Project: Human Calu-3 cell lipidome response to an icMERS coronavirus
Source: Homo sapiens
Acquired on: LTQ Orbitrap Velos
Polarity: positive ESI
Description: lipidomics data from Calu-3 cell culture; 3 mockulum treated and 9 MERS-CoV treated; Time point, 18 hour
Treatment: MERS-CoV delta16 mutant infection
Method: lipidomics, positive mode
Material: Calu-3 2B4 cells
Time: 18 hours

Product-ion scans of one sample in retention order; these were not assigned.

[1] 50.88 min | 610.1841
147.0657; 4 | 149.0450; 14 | 221.0845; 32 | 239.0952; 10 | 266.9991; 12 | 281.0513; 18
285.0099; 20 | 299.0620; 14 | 344.9767; 3 | 355.0703; 100 | 400.9845; 14 | 415.0371; 10
418.9954; 4

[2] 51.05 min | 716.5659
184.0578; 15 | 536.5316; 15 | 554.6589; 4 | 575.5892; 16 | 615.5305; 3 | 657.6356; 5
698.5685; 100 | 699.4763; 11

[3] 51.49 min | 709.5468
184.0736; 100 | 185.0771; 33 | 186.0779; 25 | 187.0814; 3

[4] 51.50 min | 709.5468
184.0499; 100 | 185.0206; 33 | 186.0330; 23

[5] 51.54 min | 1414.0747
706.6757; 98 | 707.5797; 100 | 708.5420; 17 | 720.5917; 14 | 721.5852; 16 | 889.6243; 5
890.6232; 7 | 1353.9830; 4

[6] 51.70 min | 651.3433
277.2916; 11 | 295.2844; 100 | 322.0399; 49 | 341.3932; 8 | 632.8275; 3 | 633.7422; 28
634.3918; 97

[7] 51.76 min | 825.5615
339.3769; 6 | 361.2780; 3 | 367.3562; 6 | 459.2617; 96 | 487.2855; 100 | 807.6906; 11

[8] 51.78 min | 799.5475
433.2430; 6 | 441.2529; 3 | 459.2690; 100 | 461.2742; 99 | 487.2897; 8 | 781.5762; 21

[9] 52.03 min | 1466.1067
732.6334; 72 | 733.5935; 100 | 734.5814; 36 | 746.6298; 11 | 747.6359; 15 | 748.7075; 5
915.6482; 4 | 916.6371; 8 | 917.7583; 3 | 1407.0280; 3

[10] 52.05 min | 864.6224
184.0734; 11 | 256.2624; 6 | 266.2843; 6 | 284.2946; 25 | 302.3043; 7 | 504.5147; 4
522.5242; 100 | 540.5344; 9 | 653.5512; 4

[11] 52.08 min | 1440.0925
706.6734; 85 | 707.6771; 92 | 708.6609; 16 | 720.6730; 13 | 721.7073; 15 | 732.6613; 89
733.6820; 100 | 734.6674; 20 | 746.7081; 12 | 747.6982; 14 | 889.6908; 4 | 890.7301; 7
915.7505; 4 | 916.7607; 8 | 1380.2025; 7 | 1381.1842; 3

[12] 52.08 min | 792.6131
146.9820; 19 | 184.0735; 100 | 185.0768; 9 | 587.5012; 7 | 609.4852; 14 | 733.4799; 3

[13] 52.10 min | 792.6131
184.0364; 9 | 385.3932; 4 | 606.6387; 3 | 607.7318; 11 | 609.5992; 9 | 651.7050; 7
694.6779; 3 | 733.5787; 56 | 734.6679; 100 | 754.7695; 3 | 774.8348; 4

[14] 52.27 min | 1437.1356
704.8065; 5 | 705.7081; 63 | 719.7629; 4 | 732.6665; 100 | 733.6353; 4 | 746.7542; 11
915.7262; 100 | 916.7028; 5

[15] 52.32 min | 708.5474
184.0735; 100 | 185.0771; 30 | 186.0779; 21

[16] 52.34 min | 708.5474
183.9753; 100 | 184.9787; 33 | 185.9952; 16

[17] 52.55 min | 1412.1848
705.6894; 84 | 706.6688; 100 | 707.6676; 25 | 719.6910; 3 | 720.6481; 4 | 888.7616; 39
889.7518; 67 | 890.7389; 19

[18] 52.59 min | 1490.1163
732.5876; 95 | 746.6733; 12 | 758.5710; 100 | 772.5977; 14 | 915.6418; 6 | 941.6010; 7
1431.0493; 5

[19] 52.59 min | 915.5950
95.0855; 4 | 104.1074; 4 | 109.1010; 4 | 131.0853; 8 | 145.1016; 5 | 159.1163; 4
184.0736; 100 | 189.1632; 4 | 201.1635; 3 | 203.1791; 4 | 215.1801; 5 | 217.1953; 8
297.2581; 23 | 315.2684; 40 | 317.0624; 6 | 331.2642; 6 | 333.2852; 5 | 341.3054; 59
371.2951; 63 | 387.2896; 5 | 389.3047; 9 | 655.5669; 50 | 732.5536; 5 | 915.6030; 3

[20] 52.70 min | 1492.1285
732.6300; 78 | 733.6185; 91 | 734.6057; 30 | 746.6370; 10 | 747.6484; 14 | 748.7015; 4
758.6140; 68 | 759.6195; 100 | 760.6482; 47 | 772.6959; 11 | 773.6849; 17 | 774.7044; 5
915.6873; 4 | 916.7100; 6 | 942.7185; 4 | 1431.9846; 3 | 1433.0807; 8

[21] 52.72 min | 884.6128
183.9458; 10 | 184.9680; 10 | 196.1069; 9 | 233.0341; 8 | 308.3703; 11 | 309.8137; 17
341.6548; 17 | 342.4217; 9 | 455.3396; 7 | 475.4229; 8 | 504.5260; 14 | 560.4149; 6
571.2554; 13 | 575.4690; 14 | 578.0649; 6 | 589.5141; 8 | 602.1120; 25 | 605.6373; 73
606.6166; 18 | 614.8472; 13 | 630.4545; 18 | 631.4662; 15 | 701.6789; 5 | 732.4362; 6
744.8196; 6 | 770.7687; 6 | 772.8762; 12 | 810.7513; 7 | 824.4856; 100 | 825.7470; 15
826.8774; 12 | 839.6707; 8 | 852.5363; 14 | 865.8088; 22 | 866.7224; 92 | 867.6197; 6

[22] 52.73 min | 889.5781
95.0854; 4 | 203.0531; 7 | 265.0088; 7 | 283.0193; 100 | 284.0226; 29 | 285.0237; 17
606.5567; 4 | 607.5578; 10

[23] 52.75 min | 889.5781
282.9872; 100 | 284.0157; 26 | 285.0284; 16 | 604.4138; 4 | 605.6158; 11 | 606.7648; 16
607.6711; 33 | 627.6260; 7 | 628.7153; 13 | 629.6097; 46 | 647.7136; 4 | 871.4251; 3

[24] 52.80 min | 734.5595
184.0092; 100 | 185.0078; 27 | 186.0224; 11

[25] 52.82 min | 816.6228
183.9503; 42 | 605.6705; 7 | 629.6705; 11 | 630.6183; 10 | 631.7126; 100 | 675.7092; 6
718.5890; 11 | 757.5790; 15 | 758.6874; 55 | 798.8853; 13 | 799.7034; 8

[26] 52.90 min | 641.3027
249.1635; 5 | 267.1977; 70 | 339.9608; 28 | 623.5476; 21 | 624.3415; 100

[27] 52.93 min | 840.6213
641.7559; 4 | 653.6083; 8 | 654.6406; 12 | 655.6049; 100 | 656.3087; 6 | 699.5342; 7
782.6777; 57 | 822.6873; 11

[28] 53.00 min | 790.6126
184.0063; 89 | 524.3862; 10 | 591.6122; 19 | 603.6619; 6 | 604.8179; 8 | 605.6617; 63
649.6000; 22 | 692.6042; 12 | 730.5764; 18 | 731.5728; 11 | 732.6325; 100

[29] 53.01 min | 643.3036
267.2847; 47 | 268.2756; 17 | 269.3244; 17 | 340.0466; 7 | 341.1049; 3 | 342.0741; 20
623.6805; 6 | 624.8622; 10 | 625.7786; 35 | 626.4118; 100

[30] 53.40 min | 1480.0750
720.6763; 69 | 721.6697; 100 | 722.6832; 38 | 733.7421; 3 | 734.7006; 17 | 735.7668; 8
736.8514; 4 | 746.8007; 4 | 747.7916; 5 | 748.6959; 4 | 758.7131; 65 | 759.7384; 99
760.7977; 66 | 772.7797; 8 | 773.7544; 9 | 774.7698; 11 | 883.8098; 3 | 904.7064; 4
941.8900; 4 | 942.7964; 6 | 943.8586; 5 | 1420.4700; 5 | 1421.3423; 9

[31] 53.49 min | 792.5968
184.0351; 63 | 605.7040; 10 | 606.7674; 18 | 607.7053; 71 | 649.6630; 10 | 650.6953; 45
651.6465; 100

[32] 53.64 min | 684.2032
146.9819; 5 | 147.0657; 11 | 149.0450; 44 | 167.0557; 5 | 207.0326; 12 | 221.0847; 48
223.0641; 7 | 225.0433; 32 | 239.0954; 12 | 266.9994; 16 | 281.0514; 23 | 285.0101; 30
299.0622; 17 | 324.9868; 10 | 341.0181; 100 | 355.0704; 33 | 359.0290; 74 | 400.9850; 21
418.9962; 6 | 429.0872; 7 | 475.0020; 4 | 522.5245; 14

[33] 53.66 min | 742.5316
146.9820; 13 | 184.0736; 100 | 313.2741; 6 | 314.2775; 9 | 315.2804; 4 | 537.4883; 7
559.4697; 8 | 601.5109; 19 | 683.4636; 3

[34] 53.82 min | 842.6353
184.0153; 37 | 631.7408; 3 | 655.6379; 13 | 656.7252; 17 | 657.6808; 100 | 782.7296; 3
783.6995; 5 | 784.7393; 16

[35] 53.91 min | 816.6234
184.0735; 100 | 605.5511; 8 | 631.5646; 23 | 718.4888; 12

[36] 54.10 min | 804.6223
605.6030; 100 | 649.5644; 28 | 745.5496; 14 | 746.6042; 23

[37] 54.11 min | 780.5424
124.9999; 3 | 146.9820; 26 | 184.0736; 100 | 575.5040; 13 | 597.4856; 23 | 721.4777; 4

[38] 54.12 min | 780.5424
184.0265; 17 | 597.6130; 18 | 721.5873; 100

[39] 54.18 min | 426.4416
109.0354; 5 | 115.0892; 6 | 149.0812; 6 | 154.9760; 6 | 168.1345; 8 | 198.1943; 7
203.0736; 6 | 219.2431; 8 | 253.1122; 6 | 259.1620; 30 | 283.1859; 11 | 295.1737; 8
298.3489; 22 | 300.3520; 6 | 306.9029; 8 | 312.1040; 5 | 313.2233; 7 | 314.2460; 7
319.3077; 10 | 338.3730; 12 | 340.0337; 7 | 353.2696; 10 | 363.3598; 9 | 366.2199; 36
367.1869; 13 | 370.2859; 8 | 381.4536; 11 | 382.2695; 5 | 384.3884; 10 | 385.3927; 5
394.3805; 11 | 396.4555; 24 | 397.3594; 7 | 408.4113; 91 | 409.3987; 100 | 410.3565; 9

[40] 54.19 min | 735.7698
350.2408; 23 | 361.2871; 6 | 368.4171; 99 | 369.3910; 100 | 376.2562; 25 | 387.2867; 12
718.5696; 8
